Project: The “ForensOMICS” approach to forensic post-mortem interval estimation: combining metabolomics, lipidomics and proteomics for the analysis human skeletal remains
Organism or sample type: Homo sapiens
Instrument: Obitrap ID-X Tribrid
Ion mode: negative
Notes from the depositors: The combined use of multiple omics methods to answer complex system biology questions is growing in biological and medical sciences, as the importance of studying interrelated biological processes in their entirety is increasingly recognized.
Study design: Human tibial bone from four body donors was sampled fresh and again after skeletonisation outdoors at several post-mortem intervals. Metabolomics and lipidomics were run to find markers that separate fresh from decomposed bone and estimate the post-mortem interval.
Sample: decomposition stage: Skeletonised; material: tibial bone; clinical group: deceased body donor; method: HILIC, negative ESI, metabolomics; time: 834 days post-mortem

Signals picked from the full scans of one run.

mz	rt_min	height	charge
807.521	5.64	8.2e4	1
516.417	5.64	4.4e4	1
1092.683	5.64	4.0e4	-
405.326	5.64	3.4e4	1
1104.691	5.64	2.8e4	-
756.524	5.65	1.6e5	1
557.479	5.65	1.1e5	1
853.510	5.65	1.0e5	1
667.470	5.65	1.0e5	1
526.446	5.65	8.6e4	1
553.492	5.65	7.4e4	1
570.483	5.65	6.4e4	1
543.436	5.65	4.4e4	-
543.463	5.65	3.3e4	1
577.481	5.69	2.8e4	-
605.472	5.70	1.2e5	1
754.461	5.70	7.8e4	1
542.476	5.70	5.8e4	-
513.429	5.70	5.2e4	-
559.434	5.72	3.4e4	1
755.543	5.73	9.9e4	1
702.459	5.73	8.0e4	1
564.534	5.73	5.7e4	-
656.469	5.73	4.5e4	-
779.586	5.73	4.0e4	-
822.448	5.73	3.8e4	-
721.547	5.73	3.7e4	-
409.309	5.74	6.8e4	1
879.548	5.74	6.2e4	1
552.424	5.74	3.6e4	-
525.406	5.74	3.5e4	1
833.560	5.74	3.1e4	-
535.434	5.75	1.4e5	1
760.555	5.75	1.0e5	1
750.526	5.75	3.4e4	-
489.429	5.76	1.0e5	1
552.461	5.76	9.0e4	1
605.334	5.76	5.8e4	-
569.451	5.77	6.1e4	1
542.432	5.77	6.0e4	-
1151.695	5.77	4.0e4	-
666.438	5.77	4.0e4	1
1129.667	5.77	3.0e4	-
707.543	5.77	2.8e4	-
601.274	5.79	2.9e4	-
1141.668	5.80	5.0e4	1
777.572	5.80	4.8e4	1
1067.651	5.80	3.4e4	1
767.543	5.80	3.2e4	1
646.854	5.80	3.1e4	-
575.439	5.80	2.9e4	-
442.892	5.80	5.9e4	-
640.838	5.81	3.7e4	-
1152.699	5.81	2.8e4	-
646.477	5.82	7.8e4	1
835.530	5.84	3.9e4	1
1107.683	5.85	1.2e5	-
751.533	5.85	7.8e4	1
1117.711	5.86	5.9e4	1
1110.686	5.86	4.0e4	-
806.621	5.86	3.9e4	-
850.578	5.87	3.0e4	1
673.519	5.87	2.9e4	-
1108.686	5.89	9.8e4	1
655.524	5.89	7.1e4	1
1037.718	5.89	3.6e4	1
645.495	5.89	3.6e4	-
490.378	5.90	6.6e4	-
801.534	5.90	5.3e4	1
844.413	5.90	3.4e4	-
643.440	5.91	1.5e5	1
1091.692	5.91	8.6e4	1
650.865	5.91	7.4e4	-
757.417	5.91	4.5e4	1
660.431	5.91	4.2e4	1
672.514	5.91	3.3e4	-
410.341	5.91	2.9e4	-
633.411	5.92	3.0e4	1
511.277	5.93	7.1e4	1
823.531	5.94	5.1e4	1
723.539	5.95	3.3e4	1
504.863	5.96	4.5e4	-
578.866	5.96	4.3e4	-
707.501	5.97	3.4e4	-
845.616	5.97	3.1e4	-
873.591	5.98	1.1e5	1
674.473	5.98	4.4e4	-
822.594	5.99	9.8e4	1
593.524	5.99	3.2e4	-
893.564	6.00	7.0e4	1
491.248	6.00	3.5e4	-
769.557	6.01	1.1e5	1
772.374	6.01	9.7e4	-
560.347	6.01	6.9e4	-
844.613	6.01	4.0e4	-
721.500	6.01	3.7e4	-
847.573	6.01	3.6e4	-
446.261	6.01	3.5e4	-
774.375	6.01	3.4e4	-
1155.683	6.02	1.0e5	1
1165.711	6.02	6.0e4	1
636.480	6.02	5.1e4	1
611.465	6.02	4.5e4	-
671.463	6.02	3.1e4	1
615.518	6.04	1.3e5	1
773.376	6.04	6.9e4	-
517.298	6.04	6.0e4	1
957.653	6.04	3.9e4	-
441.279	6.04	2.9e4	-
658.288	6.04	2.8e4	-
830.598	6.05	1.5e5	1
747.515	6.05	8.9e4	-
835.613	6.05	6.7e4	1
831.547	6.05	5.3e4	1
632.508	6.05	4.1e4	-
605.489	6.05	3.5e4	1
676.390	6.05	3.5e4	1
885.595	6.05	3.2e4	1
745.580	6.06	9.5e4	1
795.536	6.06	4.8e4	1
903.570	6.06	4.2e4	1
1013.755	6.06	2.8e4	-
1140.699	6.07	4.8e4	1
785.562	6.07	5.6e4	-
719.565	6.07	2.8e4	-
1129.668	6.08	1.1e5	1
804.582	6.08	5.7e4	-
712.480	6.08	4.9e4	1
598.503	6.09	1.5e5	1
588.474	6.09	7.6e4	1
1139.696	6.09	7.2e4	-
1068.664	6.09	4.6e4	1
748.518	6.09	4.1e4	-
503.409	6.09	3.3e4	-
841.517	6.09	2.8e4	-
833.558	6.10	1.3e5	1
615.492	6.10	6.0e4	1
1117.693	6.11	5.0e4	1
602.497	6.11	3.0e4	1
535.432	6.11	2.9e4	-
586.482	6.12	1.6e5	1
1122.702	6.13	1.0e5	-
1121.698	6.13	8.8e4	-
511.277	6.13	5.3e4	1
1124.702	6.13	3.2e4	-
832.611	6.13	2.9e4	-
941.201	6.14	9.5e4	-
612.497	6.14	9.5e4	1
1106.715	6.14	7.0e4	-
370.242	6.14	3.1e4	-
968.220	6.15	1.2e5	1
624.437	6.15	1.1e5	1
942.202	6.15	9.4e4	-
1066.207	6.15	6.2e4	1
1065.207	6.15	5.7e4	-
849.546	6.15	4.6e4	-
1131.728	6.15	4.4e4	1
377.299	6.15	3.1e4	-
651.457	6.16	1.0e5	1
943.200	6.16	9.8e4	1
730.327	6.16	7.0e4	-
631.513	6.16	2.9e4	-
1105.712	6.17	1.0e5	-
1123.702	6.17	7.0e4	-
748.439	6.17	3.1e4	1
599.327	6.17	2.8e4	-
817.603	6.20	5.5e4	-
731.329	6.20	4.3e4	-
596.487	6.20	3.9e4	1
586.458	6.20	3.5e4	1
613.477	6.20	3.0e4	-
703.537	6.20	3.0e4	-
830.557	6.20	6.0e4	1
780.563	6.20	3.7e4	-
779.560	6.20	3.3e4	-
1107.719	6.20	3.2e4	-
575.430	6.22	4.2e4	-
540.461	6.22	4.2e4	1
535.507	6.24	7.4e4	1
632.451	6.24	3.8e4	1
377.243	6.24	3.3e4	-
708.825	6.24	2.7e4	-
401.924	6.25	3.4e4	-
376.902	6.25	3.2e4	-
662.474	6.26	7.5e4	1
602.498	6.27	7.2e4	1
841.522	6.28	7.0e4	1
871.579	6.28	6.3e4	1
570.471	6.28	4.3e4	-
913.625	6.28	3.4e4	-
697.571	6.28	3.0e4	-
847.618	6.28	3.0e4	-
917.585	6.29	1.4e5	1
848.577	6.29	1.2e5	1
899.610	6.29	1.2e5	1
706.597	6.29	8.0e4	1
839.523	6.29	7.1e4	-
638.454	6.29	4.8e4	-
696.568	6.29	4.2e4	-
723.586	6.29	3.2e4	1
